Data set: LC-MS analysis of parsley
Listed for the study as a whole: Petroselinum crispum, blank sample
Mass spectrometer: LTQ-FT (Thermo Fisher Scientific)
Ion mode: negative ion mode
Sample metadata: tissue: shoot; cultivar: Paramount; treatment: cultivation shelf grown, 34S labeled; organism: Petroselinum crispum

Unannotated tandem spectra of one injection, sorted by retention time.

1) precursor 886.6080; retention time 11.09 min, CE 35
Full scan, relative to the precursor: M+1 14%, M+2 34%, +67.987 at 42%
STRONG: 718.562 801.613 802.373 | MEDIUM: 550.414 632.153 634.485 717.780 720.521 800.994 | WEAK: 633.021 633.768 707.009 716.227 838.752

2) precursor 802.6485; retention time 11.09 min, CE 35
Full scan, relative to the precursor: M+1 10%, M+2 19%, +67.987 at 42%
STRONG: 634.583 718.423 | MEDIUM: 466.374 548.429 550.347 717.745 | WEAK: 632.594 633.686 636.495 716.437 756.416

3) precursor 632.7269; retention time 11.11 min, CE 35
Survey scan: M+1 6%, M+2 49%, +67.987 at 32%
STRONG: 548.050 548.724 | MEDIUM: 297.055 466.932 526.706 545.991 | WEAK: 333.186 470.863 476.758 530.387 542.731 560.920 568.510 572.430

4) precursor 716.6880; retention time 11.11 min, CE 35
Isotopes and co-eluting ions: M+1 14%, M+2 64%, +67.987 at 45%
STRONG: 548.595 550.549 596.594 632.195 632.918 656.481 670.909 | MEDIUM: 464.397 515.875 554.123 560.856 573.291 580.221 625.754

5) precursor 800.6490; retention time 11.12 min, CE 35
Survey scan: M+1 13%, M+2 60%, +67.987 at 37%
STRONG: 548.496 632.390 716.615 | MEDIUM: 464.393 634.434 715.815 | WEAK: 465.001 664.732 754.522

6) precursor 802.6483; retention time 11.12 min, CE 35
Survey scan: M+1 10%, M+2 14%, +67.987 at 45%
STRONG: 634.436 718.422 | MEDIUM: 466.405 548.571 550.486 632.115 715.902 717.786 | WEAK: 633.153 635.653 636.670 716.950 756.150 756.818

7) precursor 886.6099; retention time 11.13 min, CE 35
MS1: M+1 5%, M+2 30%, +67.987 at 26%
STRONG: 718.199 801.660 802.380 | MEDIUM: 382.668 548.676 550.518 632.739 634.200 716.192 718.949 719.625 720.519 800.352 | WEAK: 840.346

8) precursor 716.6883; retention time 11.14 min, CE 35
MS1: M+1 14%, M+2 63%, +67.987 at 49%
STRONG: 464.433 548.439 632.126 632.830 | MEDIUM: 380.402 550.664 670.548 | WEAK: 296.746 452.943 572.610 576.218 602.075 610.161 698.146

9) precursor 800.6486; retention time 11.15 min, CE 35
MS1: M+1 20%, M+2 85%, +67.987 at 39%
STRONG: 548.578 632.433 716.502 | MEDIUM: 464.714 634.289 715.690 | WEAK: 464.108 557.092 754.281

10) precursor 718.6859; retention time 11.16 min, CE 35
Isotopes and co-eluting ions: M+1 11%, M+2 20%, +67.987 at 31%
STRONG: 550.546 634.670 | MEDIUM: 464.530 548.548 634.022 672.666 | WEAK: 380.698 466.191 466.843 552.498 632.565 658.583

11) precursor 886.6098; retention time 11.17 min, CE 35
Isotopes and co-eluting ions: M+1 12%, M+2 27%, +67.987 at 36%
STRONG: 634.366 718.385 801.638 802.497 | MEDIUM: 548.630 550.673 632.435 716.172 717.400 748.558 800.521 840.136 840.756 | WEAK: 549.993

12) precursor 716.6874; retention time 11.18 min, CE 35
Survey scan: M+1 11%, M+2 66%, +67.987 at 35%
STRONG: 548.653 632.645 | MEDIUM: 380.460 464.700 547.909 550.653 631.767 670.626 | WEAK: 296.718 464.012 552.212 584.173 610.191

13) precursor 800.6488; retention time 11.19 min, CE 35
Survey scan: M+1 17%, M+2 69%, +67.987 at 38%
STRONG: 548.569 632.359 716.427 | MEDIUM: 464.568 715.685 754.520 | WEAK: 380.198 380.842 634.642 670.609

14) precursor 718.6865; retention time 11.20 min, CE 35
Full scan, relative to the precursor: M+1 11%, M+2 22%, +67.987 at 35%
STRONG: 634.648 | MEDIUM: 550.601 633.979 672.645 | WEAK: 382.944 466.884 548.803 588.988 632.638 642.501

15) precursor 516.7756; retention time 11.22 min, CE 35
STRONG: 337.222 432.868 | MEDIUM: 293.129 348.953 | WEAK: 178.907 412.985 427.040 430.406

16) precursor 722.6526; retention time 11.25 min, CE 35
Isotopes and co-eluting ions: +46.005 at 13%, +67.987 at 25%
STRONG: 638.611 676.470 | MEDIUM: 592.625 | WEAK: 554.575 587.195 636.543 637.969

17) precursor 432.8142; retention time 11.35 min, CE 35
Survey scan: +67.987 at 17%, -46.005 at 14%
STRONG: 349.036 386.767 | MEDIUM: 270.233 270.921 359.002 415.066 | WEAK: 258.782 264.281 268.863 348.246 376.947 401.880 413.964

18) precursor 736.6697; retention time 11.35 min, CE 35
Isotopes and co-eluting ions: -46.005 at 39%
STRONG: 652.601 | MEDIUM: 568.642 650.584 | WEAK: 718.645

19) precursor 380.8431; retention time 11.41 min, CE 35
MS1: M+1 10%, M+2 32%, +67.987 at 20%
STRONG: 296.710 | WEAK: 128.825 212.800

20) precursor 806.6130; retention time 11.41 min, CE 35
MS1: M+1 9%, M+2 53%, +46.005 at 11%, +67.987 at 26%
STRONG: 722.365 | MEDIUM: 720.489 760.285 | WEAK: 469.814 636.846 716.620 761.024

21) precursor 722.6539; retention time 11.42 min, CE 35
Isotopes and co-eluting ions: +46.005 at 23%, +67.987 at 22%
STRONG: 676.450 | MEDIUM: 554.560 592.667 638.608

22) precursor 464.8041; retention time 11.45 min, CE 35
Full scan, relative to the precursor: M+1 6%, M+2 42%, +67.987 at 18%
STRONG: 380.686 | MEDIUM: 296.733

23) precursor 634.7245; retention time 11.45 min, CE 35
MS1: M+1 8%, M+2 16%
STRONG: 550.412 | MEDIUM: 464.542 548.496 | WEAK: 465.837

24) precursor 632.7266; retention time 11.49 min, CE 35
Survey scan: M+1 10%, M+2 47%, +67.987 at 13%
STRONG: 548.628 | MEDIUM: 297.055 380.658 464.112 | WEAK: 386.223 464.825 546.088 547.685

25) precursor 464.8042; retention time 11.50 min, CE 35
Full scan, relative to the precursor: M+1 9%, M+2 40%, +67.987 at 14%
STRONG: 296.837

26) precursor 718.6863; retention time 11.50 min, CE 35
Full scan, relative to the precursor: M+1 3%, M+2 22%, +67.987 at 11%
STRONG: 548.515 550.491 634.033 634.664 | MEDIUM: 380.661 382.712 464.524 466.505 549.741 632.850 | WEAK: 296.913

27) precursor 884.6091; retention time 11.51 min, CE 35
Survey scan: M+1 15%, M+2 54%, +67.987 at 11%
STRONG: 716.375 799.724 800.414 | MEDIUM: 548.458 632.128 632.791 715.648 | WEAK: 380.425 464.319 630.665 714.817 810.382

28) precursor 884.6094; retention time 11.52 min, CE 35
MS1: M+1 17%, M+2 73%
STRONG: 548.249 632.242 716.488 799.814 800.568 | MEDIUM: 380.677 464.451 630.666 715.711 798.833 | WEAK: 548.915 714.357 797.711 810.603

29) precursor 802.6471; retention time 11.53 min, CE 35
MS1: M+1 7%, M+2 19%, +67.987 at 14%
STRONG: 550.267 633.549 717.556 718.396 | MEDIUM: 380.828 466.881 634.542 | WEAK: 464.322 631.688 632.503

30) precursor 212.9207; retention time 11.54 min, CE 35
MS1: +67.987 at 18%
STRONG: 128.838

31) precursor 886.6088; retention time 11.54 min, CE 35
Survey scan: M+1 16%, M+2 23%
STRONG: 548.615 634.220 717.737 718.489 802.373 | MEDIUM: 464.534 466.515 549.752 550.415 632.737 634.985 716.136 716.923 801.510

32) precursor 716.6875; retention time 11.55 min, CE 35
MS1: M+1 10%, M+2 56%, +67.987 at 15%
STRONG: 548.483 632.397

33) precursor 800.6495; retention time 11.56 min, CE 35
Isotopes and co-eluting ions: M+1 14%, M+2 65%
STRONG: 548.638 632.470 716.517 | MEDIUM: 548.018 715.693

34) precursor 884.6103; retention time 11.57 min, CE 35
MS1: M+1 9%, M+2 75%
STRONG: 548.477 632.505 715.566 716.355 799.452 800.465 | MEDIUM: 464.365 630.741 631.677 714.570 | WEAK: 296.810 583.790

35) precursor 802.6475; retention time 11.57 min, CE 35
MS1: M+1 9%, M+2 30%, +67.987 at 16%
STRONG: 466.557 634.451 717.667 | MEDIUM: 464.509 518.289 548.524 550.492 632.778 716.433 718.719

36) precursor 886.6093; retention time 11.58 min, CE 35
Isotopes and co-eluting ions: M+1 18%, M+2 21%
STRONG: 717.483 718.426 801.498 | MEDIUM: 466.089 548.346 550.342 632.191 633.547 634.624 716.281 799.600 800.600 802.407 | WEAK: 380.719

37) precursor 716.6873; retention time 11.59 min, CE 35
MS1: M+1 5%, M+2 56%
STRONG: 464.528 548.532 632.383 | WEAK: 297.141 630.614

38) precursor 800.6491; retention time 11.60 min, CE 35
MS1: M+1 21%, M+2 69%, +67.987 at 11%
STRONG: 548.490 632.015 632.666 716.526 | MEDIUM: 715.732 | WEAK: 296.843

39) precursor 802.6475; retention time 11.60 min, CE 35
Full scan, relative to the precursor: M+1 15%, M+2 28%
STRONG: 717.402 718.362 | MEDIUM: 382.678 466.346 548.815 549.974 550.693 631.190 632.421 633.320 634.207 680.786 | WEAK: 716.014 754.068

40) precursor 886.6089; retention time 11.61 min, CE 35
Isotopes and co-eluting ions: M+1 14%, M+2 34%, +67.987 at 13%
STRONG: 717.591 718.325 801.552 802.419 | MEDIUM: 380.906 464.203 548.597 550.134 632.811 634.088 715.460 716.424 800.534 | WEAK: 632.034

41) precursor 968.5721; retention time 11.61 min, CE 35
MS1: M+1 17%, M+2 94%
STRONG: 632.443 716.342 800.184 884.069 | MEDIUM: 380.791 548.110 548.711 884.685 | WEAK: 464.265 800.880 921.707

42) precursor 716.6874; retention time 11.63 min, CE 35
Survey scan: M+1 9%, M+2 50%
STRONG: 464.433 548.663 632.473 | MEDIUM: 380.764 631.786 | WEAK: 296.759 380.130 547.975

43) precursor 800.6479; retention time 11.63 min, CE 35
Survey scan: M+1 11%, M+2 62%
STRONG: 548.628 632.391 716.519 | MEDIUM: 631.736 715.879 | WEAK: 630.504 633.147 714.799

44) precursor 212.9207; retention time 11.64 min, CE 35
STRONG: 128.880

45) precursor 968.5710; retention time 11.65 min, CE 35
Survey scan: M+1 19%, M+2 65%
STRONG: 716.422 800.500 884.043 884.881 | MEDIUM: 548.834 632.538 748.435 751.203 798.425 801.983 829.534 838.767 | WEAK: 630.304 921.458

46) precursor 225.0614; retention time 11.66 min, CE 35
STRONG: 179.005

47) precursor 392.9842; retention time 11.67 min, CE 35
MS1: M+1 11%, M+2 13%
STRONG: 309.063 | MEDIUM: 306.867 347.231 348.909 355.328 | WEAK: 128.918 184.927 269.228 319.186 376.068 377.262

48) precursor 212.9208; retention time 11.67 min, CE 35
STRONG: 128.929

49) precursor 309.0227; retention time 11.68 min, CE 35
STRONG: 169.027 224.984 | MEDIUM: 290.964

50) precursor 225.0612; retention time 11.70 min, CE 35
STRONG: 178.990

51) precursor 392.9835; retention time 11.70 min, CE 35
STRONG: 308.861 347.286 | MEDIUM: 207.123 214.109 222.967 269.279 287.305 303.127 306.972 333.173 376.195 | WEAK: 228.952 285.145 377.072

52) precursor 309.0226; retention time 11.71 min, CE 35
STRONG: 223.245 249.112 289.881 291.053 | MEDIUM: 132.074 164.854 266.976

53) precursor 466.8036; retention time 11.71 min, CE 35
STRONG: 296.799 298.855 381.097 420.060 | MEDIUM: 214.943 241.038 279.885 297.976 330.119 392.043 420.784 434.994 449.235 | WEAK: 336.984

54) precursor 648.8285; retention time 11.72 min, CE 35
STRONG: 564.684 | MEDIUM: 241.111 396.875 421.299 506.028 | WEAK: 311.144 379.967 463.013 480.266 480.905 491.114 543.184 562.939

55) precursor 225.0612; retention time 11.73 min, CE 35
STRONG: 178.998

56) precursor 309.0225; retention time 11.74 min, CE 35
STRONG: 225.158 290.885 | MEDIUM: 132.122 165.048 183.123 219.024 222.221 264.013 264.822 | WEAK: 128.961 223.033 223.944

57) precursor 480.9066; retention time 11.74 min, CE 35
STRONG: 396.881 | WEAK: 297.282 313.160 355.086 434.844

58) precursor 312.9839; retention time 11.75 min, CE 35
STRONG: 229.075 295.061 | MEDIUM: 103.965 145.006 227.024 237.055 | WEAK: 137.945 225.259 252.968 293.976 298.109

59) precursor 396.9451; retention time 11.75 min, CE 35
STRONG: 312.860 | MEDIUM: 213.053 253.882 | WEAK: 128.879 319.136 351.147 354.111

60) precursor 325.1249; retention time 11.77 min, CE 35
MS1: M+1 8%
STRONG: 193.007 265.072 | WEAK: 130.978 234.762 247.199 293.944 306.979

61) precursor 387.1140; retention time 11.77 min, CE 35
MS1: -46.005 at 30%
STRONG: 341.256

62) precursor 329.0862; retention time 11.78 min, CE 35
STRONG: 144.975 | WEAK: 126.979

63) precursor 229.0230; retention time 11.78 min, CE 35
STRONG: 145.000 | WEAK: 168.000

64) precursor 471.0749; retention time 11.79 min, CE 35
STRONG: 386.844 424.713 | MEDIUM: 195.005 237.135 314.042 321.087 339.105 340.820 411.308 | WEAK: 287.143 303.199 381.253 387.445 453.167

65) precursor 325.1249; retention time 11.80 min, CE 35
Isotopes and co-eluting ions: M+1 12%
STRONG: 193.054 265.078 | WEAK: 112.934 131.076 235.060 246.880 252.966 296.160 307.103

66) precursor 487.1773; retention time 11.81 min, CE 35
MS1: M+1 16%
STRONG: 145.039 341.236 | WEAK: 403.057

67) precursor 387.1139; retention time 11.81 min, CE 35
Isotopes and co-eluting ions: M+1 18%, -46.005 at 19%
STRONG: 341.236

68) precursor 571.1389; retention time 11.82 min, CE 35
STRONG: 451.204 524.741 | MEDIUM: 486.987 534.432 | WEAK: 229.168 363.109 429.300 468.824

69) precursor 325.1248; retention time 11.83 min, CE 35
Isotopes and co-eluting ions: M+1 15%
STRONG: 193.024 265.043 | MEDIUM: 131.032 | WEAK: 101.054 247.050 266.289 287.258 308.127

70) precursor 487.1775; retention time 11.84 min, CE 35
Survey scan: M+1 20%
STRONG: 145.043 341.264

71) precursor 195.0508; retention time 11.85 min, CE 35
STRONG: 128.967 158.932 176.945 | MEDIUM: 110.999 | WEAK: 74.913 98.976 141.101

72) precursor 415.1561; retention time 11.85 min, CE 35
STRONG: 191.987 253.112 269.153 325.883 343.956 397.127 | MEDIUM: 329.355 341.039 370.098 379.884

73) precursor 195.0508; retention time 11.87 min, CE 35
STRONG: 128.963 158.925 176.966 | MEDIUM: 110.895 | WEAK: 74.921 84.989 98.966 141.025

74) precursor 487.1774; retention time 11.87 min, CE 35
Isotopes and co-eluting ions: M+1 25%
STRONG: 144.988 341.191 | MEDIUM: 441.029 | WEAK: 300.272 351.158 389.447

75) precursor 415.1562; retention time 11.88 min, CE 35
STRONG: 232.079 269.032 | MEDIUM: 257.916 343.288 397.132

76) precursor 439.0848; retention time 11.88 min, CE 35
STRONG: 285.043 311.076 392.940 420.906 | MEDIUM: 317.184 336.012 355.091

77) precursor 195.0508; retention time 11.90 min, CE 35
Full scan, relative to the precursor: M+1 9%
STRONG: 128.915 158.959 177.006 | MEDIUM: 110.863 | WEAK: 74.998 99.010 141.033

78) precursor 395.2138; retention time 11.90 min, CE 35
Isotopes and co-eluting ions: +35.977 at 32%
STRONG: 259.886 359.967 378.016 | MEDIUM: 177.124 306.058 352.118

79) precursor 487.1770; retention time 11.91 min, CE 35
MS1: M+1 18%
STRONG: 146.005 | MEDIUM: 145.132 164.997 304.782 341.025 342.386 384.844 | WEAK: 179.127 207.180 237.735 246.141 303.157 337.178 469.939

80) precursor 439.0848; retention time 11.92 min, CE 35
STRONG: 259.056 301.947 312.929 421.904 | MEDIUM: 161.089 226.089 238.223 301.204 341.319 350.702 374.248

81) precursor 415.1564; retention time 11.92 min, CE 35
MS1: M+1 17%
STRONG: 193.126 | MEDIUM: 149.039 187.953 269.294 341.361 343.887 355.831

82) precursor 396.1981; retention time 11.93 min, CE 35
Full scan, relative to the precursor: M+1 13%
STRONG: 145.909 304.079 319.989 378.243 | MEDIUM: 195.105 359.993

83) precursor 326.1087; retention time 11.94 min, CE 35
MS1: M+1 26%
STRONG: 183.116 251.068 252.284 264.967

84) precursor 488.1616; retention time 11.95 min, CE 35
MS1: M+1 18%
STRONG: 146.058 | MEDIUM: 305.057 341.053 342.203 | WEAK: 145.099 237.116 238.080 287.013 350.151 352.159 441.799

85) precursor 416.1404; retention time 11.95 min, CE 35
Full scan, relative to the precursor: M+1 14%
STRONG: 149.125 192.816 207.225 280.204 302.305 398.253 | MEDIUM: 146.054 233.123 324.057

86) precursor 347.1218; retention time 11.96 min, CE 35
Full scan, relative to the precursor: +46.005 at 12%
STRONG: 311.091 329.056

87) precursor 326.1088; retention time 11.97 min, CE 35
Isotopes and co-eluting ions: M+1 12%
STRONG: 182.981 194.085 | MEDIUM: 222.994 240.247 307.775 | WEAK: 145.945

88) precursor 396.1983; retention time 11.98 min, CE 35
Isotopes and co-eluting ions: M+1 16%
STRONG: 146.042 258.189 360.157 | MEDIUM: 194.913 335.778 351.199 352.861 377.931

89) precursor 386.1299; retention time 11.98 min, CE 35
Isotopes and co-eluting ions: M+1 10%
STRONG: 145.982 | MEDIUM: 127.955 238.942

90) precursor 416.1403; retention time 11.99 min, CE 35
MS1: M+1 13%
STRONG: 146.021 233.004 269.250 280.293 359.003 398.066 | MEDIUM: 131.075 237.150 380.198

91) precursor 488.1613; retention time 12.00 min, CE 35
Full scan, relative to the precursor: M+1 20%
STRONG: 146.046 | MEDIUM: 237.154 | WEAK: 144.931 165.094 178.879 341.160 342.149 352.273 358.137 390.198 460.934
